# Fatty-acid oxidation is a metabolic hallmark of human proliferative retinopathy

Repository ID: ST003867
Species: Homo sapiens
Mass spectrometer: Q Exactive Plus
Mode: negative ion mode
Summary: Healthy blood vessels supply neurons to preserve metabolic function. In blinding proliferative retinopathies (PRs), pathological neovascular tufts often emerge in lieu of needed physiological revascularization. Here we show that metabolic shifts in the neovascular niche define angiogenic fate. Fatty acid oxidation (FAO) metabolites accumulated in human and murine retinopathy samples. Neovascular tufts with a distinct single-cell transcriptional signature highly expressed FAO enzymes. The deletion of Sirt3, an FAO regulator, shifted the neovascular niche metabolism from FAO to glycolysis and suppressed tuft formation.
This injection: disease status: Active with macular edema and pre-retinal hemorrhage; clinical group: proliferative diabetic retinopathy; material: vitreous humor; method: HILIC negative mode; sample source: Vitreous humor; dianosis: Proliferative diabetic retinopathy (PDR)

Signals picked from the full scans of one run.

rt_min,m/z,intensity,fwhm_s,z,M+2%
9.61,191.013,1.0e6,3,-,-
9.61,157.124,2.0e5,95,-,-
9.62,89.024,1.3e6,3,-,-
9.62,165.019,2.6e5,59,-,-
9.63,172.950,4.1e5,3,-,-
9.63,156.013,7.4e5,76,-,-
9.63,108.996,5.4e5,13,-,-
9.63,99.006,2.2e5,47,-,-
9.63,103.004,1.2e5,21,-,-
9.64,172.950,4.6e5,3,-,-
9.64,212.065,3.8e5,12,-,-
9.65,168.963,1.7e5,27,-,-
9.66,172.952,4.9e5,4,-,-
9.66,173.962,1.6e5,5,-,-
9.68,176.043,8.6e5,81,-,-
9.68,186.974,1.5e6,61,-,-
9.68,95.980,5.2e5,23,-,-
9.68,176.984,1.3e5,17,-,-
9.69,512.331,2.6e5,53,-,-
9.69,254.961,2.6e5,131,-,-
9.69,173.962,1.3e5,3,-,-
9.71,105.019,3.0e5,68,-,-
9.71,142.020,2.6e5,4,-,-
9.71,187.973,1.9e5,39,-,-
9.71,116.072,1.7e5,17,-,-
9.71,194.906,7.9e5,133,-,-
9.71,172.950,3.9e5,9,-,-
9.71,196.994,3.1e5,93,-,-
9.71,246.940,2.6e5,60,-,-
9.71,425.292,2.4e5,28,-,-
9.71,194.053,2.0e5,33,-,-
9.71,176.047,9.9e5,94,1,-
9.71,77.970,1.5e5,55,-,-
9.71,537.343,1.2e5,7,-,-
9.73,117.019,4.0e5,28,-,-
9.74,215.074,2.1e5,66,-,-
9.75,212.083,2.4e5,12,-,-
9.76,108.996,4.8e5,3,-,-
9.76,73.029,1.4e5,22,-,-
9.77,172.950,4.2e5,7,-,-
9.77,172.952,3.7e5,4,-,-
9.78,89.024,1.2e6,2,-,-
9.78,175.954,2.6e5,303,-,-
9.78,142.020,2.5e5,1,-,-
9.80,173.009,1.4e6,3,-,-
9.80,127.001,1.2e5,25,-,-
9.80,173.962,1.2e5,2,-,-
9.81,174.993,5.7e5,8,-,-
9.81,108.996,5.4e5,9,-,-
9.81,142.020,2.5e5,3,-,-
9.82,192.070,1.2e5,33,-,-
9.83,85.029,1.5e6,3,-,-
9.85,89.024,1.3e6,4,-,-
9.85,285.047,8.0e5,80,-,-
9.85,142.020,2.9e5,6,-,-
9.86,177.040,5.5e5,89,-,-
9.87,132.996,1.7e5,49,-,-
9.87,174.013,3.7e5,6,-,-
9.88,119.017,3.2e5,83,-,-
9.88,494.302,1.7e5,24,-,-
9.89,89.024,1.2e6,1,-,-
9.90,116.929,5.5e5,34,-,-
9.90,214.082,1.7e5,48,-,-
9.91,253.075,1.5e5,40,-,-
9.91,95.980,5.0e5,3,-,-
9.92,111.009,1.5e6,5,-,-
9.92,143.743,1.4e5,107,-,-
9.93,108.996,4.3e5,5,-,-
9.93,116.072,1.2e5,3,-,-
9.94,172.950,4.4e5,10,-,-
9.94,89.024,1.3e6,4,-,-
9.95,266.046,2.4e5,11,-,-
9.96,225.080,1.4e5,97,-,-
9.96,209.066,2.0e5,59,-,-
10.01,410.585,1.2e5,12,-,-
10.03,89.024,1.4e6,4,-,-
10.03,208.069,2.4e5,62,-,-
10.05,212.067,2.6e5,37,-,-
10.06,188.971,1.2e5,17,-,-
10.06,89.024,1.2e6,2,-,-
10.06,95.980,6.0e5,52,-,-
10.06,172.951,4.7e5,9,-,-
10.06,212.065,2.8e5,49,-,-
10.06,142.020,2.2e5,3,-,-
10.10,89.025,1.2e6,2,-,-
10.12,172.951,4.0e5,10,-,-
10.12,142.020,1.8e5,2,-,-
10.14,96.985,1.2e5,20,-,-
10.15,172.951,4.4e5,4,-,-
10.15,173.962,1.4e5,1,-,-
10.16,116.929,5.1e5,14,-,-
10.16,172.951,4.1e5,7,-,-
10.16,108.996,4.4e5,17,-,-
10.17,156.944,6.3e5,308,-,-
10.17,89.024,1.3e6,3,1,-
10.18,172.966,5.1e5,302,-,-
10.18,96.977,3.2e5,134,-,-
10.18,272.883,1.7e5,89,-,-
10.18,254.020,1.5e5,4,-,-
10.20,89.024,1.1e6,2,-,-
10.20,172.951,3.9e5,4,-,-
10.23,89.024,1.2e6,2,-,-
10.24,156.991,1.9e5,31,-,-
10.24,195.051,1.5e5,80,-,-
10.24,270.926,1.7e5,178,-,-
10.25,313.042,2.0e5,66,-,-
10.26,155.947,9.9e5,109,-,-
10.26,142.020,2.4e5,9,-,-
10.26,89.024,1.2e6,6,-,-
10.27,78.967,1.2e5,5,-,-
10.27,172.951,4.6e5,6,-,-
10.29,108.996,3.8e5,4,-,-
10.30,228.370,1.2e5,1,-,-
10.31,172.951,4.2e5,6,-,-
10.37,173.962,1.8e5,5,-,-
10.40,76.970,1.7e6,2,-,-
10.41,89.024,1.3e6,2,-,-
10.41,142.020,2.0e5,2,-,-
10.43,173.962,1.6e5,4,-,-
10.44,172.951,4.2e5,15,-,-
10.45,89.024,1.2e6,3,-,-
10.46,76.970,1.6e6,5,-,-
10.48,172.970,1.3e5,3,-,-
10.49,291.021,1.9e5,127,-,-
10.50,89.024,1.3e6,2,-,-
10.50,119.530,1.2e5,2,-,-
10.52,119.530,1.8e5,3,-,-
10.52,76.970,1.6e6,2,-,-
10.52,141.525,1.8e5,6,-,-
10.54,328.047,1.0e6,6,1,2
10.55,174.962,9.3e5,305,-,-
10.55,172.951,5.0e5,6,-,-
10.55,212.065,2.1e5,16,-,-
10.55,163.520,1.5e5,6,2,-
10.55,174.993,4.8e5,28,-,-
10.55,276.062,4.4e5,7,2,-
10.55,214.082,1.3e5,17,-,-
10.56,89.024,1.3e6,1,-,-
10.57,161.046,1.5e5,2,-,-
10.59,212.067,1.9e5,5,-,-
10.60,89.024,1.3e6,2,-,-
10.60,173.962,1.7e5,13,-,-
10.61,76.970,1.5e6,6,-,-
10.65,249.038,1.4e5,88,-,-
10.65,89.024,1.4e6,1,-,-
10.68,299.056,1.9e5,7,1,-
10.68,76.970,1.5e6,2,-,-
10.68,234.976,2.2e5,288,-,-
10.68,136.936,1.2e5,7,-,-
10.70,212.065,1.7e5,8,-,-
10.73,329.050,1.5e5,4,1,-
10.74,89.024,1.4e6,5,-,-
10.74,328.047,7.2e5,7,-,-
10.76,142.020,2.0e5,50,-,-
10.76,136.991,3.9e5,83,-,-
10.82,89.024,1.3e6,2,-,-
10.82,76.970,1.5e6,3,-,-
10.82,116.072,1.5e5,53,-,-
10.83,212.065,2.0e5,8,-,-
10.85,233.978,2.9e5,298,-,-
10.86,89.024,1.4e6,1,-,-
10.86,175.962,1.3e5,31,-,-
10.90,173.961,1.9e5,79,-,-
10.91,89.024,1.3e6,2,-,-
10.91,172.950,4.4e5,9,-,-
10.91,235.921,2.0e5,199,-,-
10.91,173.962,1.5e5,1,-,-
10.91,116.072,1.4e5,12,-,-
10.92,172.968,2.1e5,86,-,-
10.92,320.063,1.2e5,3,-,-
10.94,76.970,1.5e6,5,-,-
10.94,172.952,4.3e5,4,-,-
10.94,89.024,1.3e6,6,-,-
10.95,76.970,1.4e6,1,-,-
10.97,173.963,1.2e5,1,-,-
10.97,172.951,4.8e5,10,-,-
10.97,212.066,1.8e5,17,-,-
10.98,89.024,1.2e6,5,-,-
10.98,365.556,1.2e5,7,-,-
10.99,76.970,1.5e6,2,-,-
10.99,232.937,1.2e5,57,-,-
11.00,174.992,4.2e5,62,-,-
11.00,95.980,4.5e5,14,-,-
11.00,132.996,1.5e5,64,-,-
11.05,212.065,2.0e5,19,-,-
11.11,172.970,1.7e5,7,-,-
11.11,232.934,1.3e5,38,-,-
11.12,214.969,2.3e5,190,-,-
11.12,95.980,4.7e5,14,-,-
11.12,172.951,4.1e5,6,-,-
11.14,76.970,1.7e6,3,-,-
11.15,172.952,4.2e5,3,-,-
11.16,173.962,1.2e5,2,-,-
11.17,89.024,1.3e6,6,1,-
11.20,89.024,1.2e6,1,-,-
11.21,76.970,1.5e6,2,-,-
11.22,172.952,3.4e5,2,-,-
11.22,325.019,1.3e5,95,-,-
11.22,172.951,4.1e5,9,-,-
11.23,212.065,1.7e5,14,-,-
11.24,156.952,1.5e5,114,-,-
11.25,212.067,1.5e5,8,-,-
11.26,76.970,1.5e6,2,-,-
11.27,115.004,1.6e5,1,-,-
11.30,76.970,1.5e6,1,-,-
11.30,120.022,1.9e5,9,-,-
11.30,89.024,1.1e6,1,-,-
11.30,172.950,4.0e5,12,-,-
11.31,76.970,1.3e6,1,-,-
11.34,89.024,1.2e6,2,-,-
11.36,76.970,1.4e6,3,-,-
11.37,172.952,4.0e5,3,-,-
11.40,172.951,4.8e5,6,-,-
11.40,76.970,1.4e6,1,-,-
11.40,89.024,1.2e6,2,-,-
11.41,76.970,1.1e6,2,-,-
11.42,212.067,1.5e5,15,-,-
11.42,115.004,1.7e5,18,-,-
11.43,95.980,4.4e5,39,-,-
11.44,89.024,1.2e6,3,-,-
11.46,155.947,8.6e5,16,-,-
11.49,234.922,1.6e6,266,-,-
11.49,172.951,5.3e5,11,-,-
11.49,247.041,3.1e5,147,-,-
11.49,172.968,1.9e5,90,-,-
11.50,210.932,1.9e5,151,-,-
11.51,89.024,1.2e6,3,-,-
11.51,76.970,1.4e6,5,-,-
11.51,172.951,4.9e5,5,-,-
11.51,212.065,1.7e5,17,-,-
11.53,173.962,1.2e5,3,-,-
11.54,89.024,1.1e6,3,-,-
11.55,294.943,2.7e5,218,-,-
11.57,136.991,3.7e5,65,-,-
11.59,76.970,1.3e6,1,-,-
11.59,89.024,1.2e6,6,-,-
11.60,336.899,4.3e5,169,-,-
11.60,172.951,3.6e5,7,1,-
11.61,76.970,1.4e6,1,-,-
11.61,228.370,1.3e5,8,-,-
11.64,76.970,1.3e6,1,-,-
11.66,172.964,4.3e5,34,-,-
11.67,155.947,7.6e5,109,-,-
11.68,76.970,1.3e6,3,-,-
11.72,89.024,1.2e6,4,-,-
11.72,157.124,1.4e5,27,-,-
11.73,172.951,4.0e5,8,-,-
11.73,173.962,1.3e5,3,-,-
11.74,121.030,1.4e5,57,-,-
11.79,76.970,1.3e6,6,-,-
11.79,352.858,5.5e5,181,-,-
11.79,165.051,4.1e5,10,-,-
11.79,396.866,1.2e5,74,-,-
11.79,237.030,1.2e5,1,-,-
11.79,293.891,1.2e6,196,-,-
11.79,89.024,1.2e6,3,-,-
11.82,209.041,8.2e5,10,2,-
11.82,172.951,3.7e5,9,-,-
11.83,420.092,4.8e5,10,-,-
11.84,187.046,6.2e5,11,-,-
11.86,172.951,4.1e5,6,-,-
11.86,293.945,3.9e5,246,-,-
11.86,187.548,1.5e5,10,2,-
11.86,372.866,5.6e5,171,-,-
11.86,212.064,1.4e5,1,-,-
11.87,89.024,1.2e6,2,-,-
11.87,313.898,1.4e5,103,-,-
11.87,288.909,1.4e5,75,-,-
11.87,76.970,1.4e6,4,-,-
11.90,232.935,1.3e5,52,-,-
11.93,172.952,2.9e5,5,-,-
11.93,172.950,3.8e5,11,-,-
11.93,212.065,1.3e5,11,-,-
11.93,431.835,2.8e5,154,-,-
11.95,232.912,1.2e5,133,-,-
11.96,76.970,1.3e6,4,-,-
11.97,89.024,1.2e6,4,-,-
11.97,335.902,1.2e5,60,-,-
12.01,76.970,1.3e6,1,-,-
12.03,89.024,1.0e6,2,-,-
12.05,76.970,1.2e6,3,-,-
12.05,95.980,3.9e5,11,-,-
12.07,373.865,1.2e5,25,-,-
12.08,89.024,1.2e6,3,-,-
12.08,172.951,3.7e5,7,-,-
12.08,212.066,1.3e5,8,-,-
12.11,234.929,2.9e5,253,-,-
12.11,76.970,1.4e6,4,-,-
12.13,76.970,1.4e6,2,-,-
12.13,311.902,1.2e6,195,-,-
12.13,89.024,1.1e6,3,-,-
12.13,294.889,8.5e5,194,-,-
12.13,371.869,8.2e5,167,-,-
12.13,208.935,4.5e5,208,-,-
12.13,172.951,3.8e5,7,-,-
12.14,390.965,2.5e5,161,-,-
12.17,173.962,1.2e5,1,-,-
12.18,89.024,1.1e6,1,-,-
12.18,173.962,1.6e5,4,-,-
12.19,286.912,2.7e5,189,-,-
12.19,412.825,2.5e5,137,-,-
12.20,116.929,3.0e5,10,-,-
12.21,89.024,1.0e6,2,-,-
12.22,76.970,1.3e6,2,-,-
12.22,172.951,3.6e5,7,-,-
12.24,212.065,1.4e5,11,-,-
12.25,331.998,1.2e5,116,-,-
12.25,173.961,1.3e5,5,-,-
12.26,89.024,1.1e6,4,-,-
12.26,172.951,3.5e5,6,-,-
12.27,420.092,4.4e5,16,-,-
12.28,76.970,1.3e6,3,-,-
12.30,165.051,4.1e5,16,-,-
12.30,209.543,2.5e5,15,-,-
12.30,76.970,1.3e6,2,-,-
12.32,76.970,1.3e6,1,-,-
12.32,187.046,6.5e5,15,-,-
12.33,209.041,9.4e5,15,-,-
12.35,550.768,2.1e5,131,-,-
12.35,76.970,1.5e6,2,-,-
12.36,89.024,1.0e6,6,-,-
12.37,172.951,3.6e5,10,-,-
12.37,212.065,1.4e5,17,-,-
12.37,173.961,1.4e5,13,-,-
12.40,187.548,1.5e5,13,-,-
12.41,353.858,1.7e5,145,-,-
12.44,76.970,1.4e6,3,-,-
12.45,89.024,1.0e6,3,-,-
12.46,161.046,2.3e5,3,-,-
12.48,312.899,8.2e5,195,-,-
12.48,509.812,1.5e5,72,-,-
12.49,89.024,1.0e6,3,-,-
12.49,294.896,1.3e5,42,-,-
12.49,76.970,1.4e6,2,-,-
12.49,172.951,3.8e5,15,-,-
12.52,120.022,1.8e5,10,-,-
12.52,212.066,1.5e5,14,-,-
12.53,432.832,2.2e5,139,-,-
12.53,430.836,9.2e5,160,-,-
12.55,295.888,1.3e5,183,-,-
12.56,89.024,1.0e6,6,-,-
12.58,76.970,1.3e6,3,-,-
12.58,508.813,3.6e5,146,-,-
12.59,157.124,1.3e5,44,-,-
12.60,243.368,1.7e5,12,-,-
12.61,212.065,1.4e5,9,-,-
12.62,76.970,1.4e6,5,-,-
12.62,172.951,4.0e5,14,-,-
12.63,142.017,9.1e5,2,-,-
12.64,89.024,9.6e5,2,-,-
12.65,120.523,5.8e5,2,-,-
12.65,136.991,3.5e5,11,-,-
12.65,212.065,1.5e5,21,-,-
12.66,173.962,1.6e5,22,-,-
12.66,354.855,1.2e5,88,-,-
12.68,172.950,3.7e5,7,-,-
12.70,172.952,3.4e5,3,-,-
12.70,121.024,1.3e5,7,-,-
12.71,76.970,1.3e6,5,-,-
12.72,142.518,1.4e6,9,-,-
12.72,197.056,2.4e5,8,-,-
12.72,132.996,1.3e5,90,-,-
12.73,89.024,1.1e6,4,-,-
12.74,164.513,1.5e6,8,2,-
12.75,212.067,1.4e5,7,-,-
12.76,120.025,1.5e5,4,-,-
12.76,196.053,1.5e6,9,-,-
12.77,121.025,1.7e5,4,-,-
12.77,89.024,9.8e5,2,-,-
12.78,172.950,3.4e5,5,-,-
12.78,136.991,3.4e5,8,-,-
12.81,76.970,1.3e6,1,-,-
12.81,89.024,1.1e6,3,-,-
12.83,172.951,3.7e5,6,-,-
12.84,120.523,8.9e5,2,-,-
12.85,76.970,1.3e6,4,-,-
12.85,136.991,4.2e5,16,-,-
12.87,172.951,3.5e5,6,-,-
12.89,448.846,2.5e5,143,-,-
12.89,490.802,2.5e5,140,1,-
12.90,142.017,1.0e6,4,-,-
12.91,172.951,3.4e5,7,-,-
12.92,76.970,1.3e6,2,-,-
12.92,89.024,1.0e6,2,-,-
12.94,89.024,1.1e6,1,-,-
12.95,76.970,1.4e6,2,-,-
12.96,120.523,1.7e5,4,-,-
12.97,89.024,9.7e5,2,-,-
12.99,172.951,3.2e5,5,-,-
13.01,314.929,1.4e5,134,-,-
13.01,76.970,1.3e6,3,-,-
13.03,142.017,4.4e5,11,1,-
13.04,89.025,9.2e5,2,-,-
13.04,212.067,1.4e5,8,-,-
13.05,89.024,1.0e6,6,-,-
13.07,172.951,3.5e5,7,-,-
13.10,89.024,1.0e6,3,-,-
13.12,76.970,1.4e6,7,-,-
13.12,172.950,3.6e5,8,-,-
13.12,89.024,1.0e6,2,-,-
